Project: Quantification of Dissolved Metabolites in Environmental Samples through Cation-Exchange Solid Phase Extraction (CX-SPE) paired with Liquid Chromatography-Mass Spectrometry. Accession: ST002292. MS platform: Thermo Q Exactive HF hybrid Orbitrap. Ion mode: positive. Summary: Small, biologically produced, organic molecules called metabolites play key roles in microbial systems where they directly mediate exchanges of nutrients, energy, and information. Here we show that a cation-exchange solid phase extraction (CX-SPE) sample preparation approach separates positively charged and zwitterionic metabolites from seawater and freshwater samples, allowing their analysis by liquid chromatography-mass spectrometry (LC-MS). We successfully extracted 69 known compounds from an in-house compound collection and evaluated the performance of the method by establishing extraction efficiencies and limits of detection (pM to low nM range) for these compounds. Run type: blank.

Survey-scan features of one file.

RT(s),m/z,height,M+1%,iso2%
170,180.989,3.3e4,-,-
170,427.025,2.3e4,-,-
170,255.207,1.9e4,-,-
171,608.121,4.4e4,-,-
171,386.976,4.3e4,-,-
171,586.138,4.1e4,-,-
171,206.046,2.8e4,-,-
171,622.941,2.5e4,-,-
171,314.180,2.4e4,-,-
171,410.184,2.2e4,-,-
171,181.097,2.1e4,-,-
171,318.300,2.0e4,-,-
171,436.342,1.8e4,-,-
172,103.956,1.3e5,-,-
172,213.094,1.3e5,-,-
172,189.020,1.3e5,-,-
172,398.994,1.3e5,-,-
172,464.993,1.2e5,-,-
172,277.952,9.6e4,-,-
172,384.978,8.9e4,-,-
172,397.032,8.6e4,-,-
172,152.948,8.2e4,-,-
172,680.995,8.1e4,-,-
172,544.960,8.0e4,-,-
172,237.946,8.0e4,-,-
172,504.918,8.0e4,-,-
172,151.012,7.6e4,-,-
172,315.043,7.5e4,-,-
172,546.958,7.4e4,-,-
172,620.944,5.9e4,-,-
172,443.032,5.9e4,-,-
172,191.018,5.7e4,-,-
172,221.897,5.6e4,-,-
172,121.966,5.2e4,-,-
172,400.992,5.1e4,-,-
172,105.954,5.0e4,-,-
172,219.899,4.8e4,-,-
172,458.883,4.5e4,-,-
172,430.805,4.5e4,-,-
172,368.883,4.4e4,-,-
172,591.853,4.2e4,-,-
172,294.979,4.1e4,-,-
172,305.942,4.1e4,-,-
172,359.966,4.1e4,-,-
172,486.906,3.9e4,-,-
172,366.885,3.8e4,-,-
172,209.915,3.5e4,-,-
172,328.842,3.4e4,-,-
172,317.042,3.2e4,-,-
172,488.905,3.0e4,-,-
172,589.854,2.9e4,-,-
172,446.865,2.8e4,-,-
172,445.030,2.7e4,-,-
172,521.945,2.6e4,-,-
172,666.002,2.4e4,-,-
172,402.005,2.2e4,-,-
172,371.229,2.2e4,-,-
172,298.176,2.0e4,-,-
173,181.033,1.4e5,-,-
173,519.947,1.4e5,-,-
173,444.867,1.3e5,-,-
173,416.020,9.5e4,-,-
173,466.991,8.3e4,-,-
173,357.967,7.8e4,-,-
173,239.944,7.3e4,-,-
173,279.950,7.2e4,-,-
173,194.886,6.5e4,-,-
173,192.888,6.0e4,-,-
173,413.778,5.6e4,-,-
173,456.885,5.3e4,-,-
173,418.018,5.2e4,-,-
173,358.899,5.0e4,-,-
173,271.964,4.6e4,-,-
173,459.895,4.4e4,-,-
173,356.900,4.0e4,-,-
173,461.894,4.0e4,-,-
173,145.979,3.9e4,-,-
173,473.911,3.6e4,-,-
173,211.913,3.6e4,-,-
173,288.916,3.4e4,-,-
173,475.909,3.3e4,-,-
173,296.977,3.2e4,-,-
173,555.923,3.1e4,-,-
173,345.869,3.0e4,-,-
173,130.967,2.8e4,-,-
173,312.910,2.6e4,-,-
173,444.052,2.6e4,-,-
173,227.281,2.5e4,-,-
173,154.947,3.4e4,-,-
173,303.945,2.8e4,-,-
173,91.042,2.6e4,-,-
176,232.062,2.2e4,-,-
176,215.103,2.0e4,-,-
176,108.056,1.9e4,-,-
177,182.118,2.0e4,-,-
177,227.183,1.9e4,-,-
178,68.050,2.9e4,-,-
178,144.928,2.9e4,-,-
178,67.030,2.1e4,-,-
178,82.053,2.1e4,-,-
179,366.211,2.4e4,-,-
179,82.049,1.5e4,-,-
180,175.098,2.1e4,-,-
180,144.081,1.4e4,-,-
181,178.986,2.0e4,-,-
182,411.260,2.2e4,-,-
182,153.066,1.9e4,-,-
182,141.113,1.7e4,-,-
183,474.144,2.2e4,-,-
183,131.082,1.7e4,-,-
183,256.264,1.6e4,-,-
184,130.086,1.3e5,-,-
184,217.107,2.4e4,-,-
184,279.159,2.4e4,-,-
184,179.118,2.2e4,-,-
184,613.246,2.2e4,-,-
184,536.165,2.1e4,-,-
184,252.138,2.1e4,-,-
184,153.102,2.0e4,-,-
185,80.948,6.1e4,-,-
185,216.066,3.0e4,-,-
185,140.118,2.2e4,-,-
185,234.185,1.9e4,-,-
185,156.138,1.7e4,-,-
185,371.229,1.7e4,-,-
185,421.233,1.7e4,-,-
186,412.390,5.2e4,-,-
186,354.337,3.8e4,-,-
186,137.082,1.9e4,-,-
186,237.076,1.8e4,-,-
187,152.071,2.6e4,-,-
187,255.207,2.0e4,-,-
187,78.956,2.0e4,-,-
187,134.096,1.9e4,-,-
188,131.075,5.9e4,-,-
188,436.342,2.2e4,-,-
188,340.123,2.1e4,-,-
188,121.059,1.9e4,-,-
188,247.166,1.9e4,-,-
188,421.048,1.5e4,-,-
188,101.108,2.7e4,-,-
188,663.453,2.0e4,-,-
189,175.039,9.1e4,-,-
189,251.055,2.9e4,-,-
189,261.121,2.1e4,-,-
189,382.201,2.1e4,-,-
189,163.012,2.0e4,-,-
189,493.327,1.9e4,-,-
189,226.211,1.7e4,-,-
190,212.900,1.8e4,-,-
190,82.053,1.6e4,-,-
191,125.043,5.4e4,-,-
191,148.097,2.4e4,-,-
191,132.056,2.2e4,-,-
191,438.179,1.9e4,-,-
191,354.051,1.9e4,-,-
192,405.199,9.2e4,-,-
192,292.036,9.1e4,-,-
192,140.034,4.2e4,-,-
192,484.058,2.8e4,-,-
192,226.108,2.3e4,-,-
192,198.112,2.2e4,-,-
192,147.076,2.2e4,-,-
192,174.112,2.1e4,-,-
192,255.207,2.1e4,-,-
192,227.274,2.0e4,-,-
192,164.093,1.9e4,-,-
192,145.097,1.7e4,-,-
192,310.310,1.7e4,-,-
192,180.113,1.5e4,-,-
192,434.039,1.5e4,-,-
193,195.113,2.5e4,-,-
193,113.060,2.4e4,-,-
193,138.969,2.3e4,-,-
193,506.205,2.2e4,-,-
193,127.050,2.1e4,-,-
193,319.055,1.9e4,-,-
193,300.202,1.8e4,-,-
193,211.295,1.8e4,-,-
194,175.098,2.7e4,-,-
194,209.129,2.5e4,-,-
194,314.180,2.3e4,-,-
194,717.128,2.1e4,-,-
194,411.261,2.1e4,-,-
194,410.374,1.7e4,-,-
195,105.045,1.1e5,-,-
195,256.264,1.8e4,-,-
195,335.978,1.8e4,-,-
195,246.134,1.8e4,-,-
196,162.055,2.3e4,-,-
196,165.139,1.4e4,-,-
197,122.024,4.1e4,-,-
197,212.164,2.1e4,-,-
197,298.176,2.0e4,-,-
197,217.089,1.8e4,-,-
198,302.305,3.6e4,-,-
198,461.139,2.4e4,-,-
198,108.056,2.3e4,-,-
198,155.087,2.3e4,-,-
198,136.076,2.2e4,-,-
